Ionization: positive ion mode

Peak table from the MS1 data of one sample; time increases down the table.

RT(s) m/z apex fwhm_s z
172 132.103 2.1e1 4 -
175 169.979 1.2e1 5 -
175 186.961 3.0e1 4 -
177 342.215 3.3e1 3 -
177 112.957 1.1e1 14 -
177 111.981 1.1e1 5 -
178 128.954 5.0e1 4 -
178 168.069 2.3e1 3 -
179 186.956 2.4e1 7 -
179 359.231 1.1e1 3 -
180 345.148 1.4e1 4 -
181 235.062 2.2e1 4 -
181 145.931 1.3e1 8 -
182 111.020 2.6e1 23 -
182 261.132 3.2e1 3 -
182 146.059 1.8e1 3 -
182 239.151 1.7e1 3 -
183 302.202 1.5e1 2 -
184 186.960 2.5e1 7 -
186 259.042 2.5e1 3 -
187 253.118 3.5e1 2 -
187 169.977 1.1e1 7 -
187 235.143 5.5e1 4 -
187 112.016 1.1e1 9 -
188 116.072 1.1e1 5 -
188 757.160 2.0e1 5 -
190 701.164 1.9e1 4 1
192 128.953 5.1e1 33 1
193 190.080 2.4e1 3 -
193 130.064 1.5e1 3 -
193 159.093 3.6e1 3 -
194 192.067 3.4e1 3 -
194 209.094 1.9e1 5 -
194 249.076 3.0e1 3 -
195 165.058 1.2e1 4 -
195 267.135 2.5e1 3 -
197 111.021 2.7e1 8 -
198 342.211 1.7e1 3 -
198 115.966 1.3e1 10 -
198 112.961 1.1e1 4 -
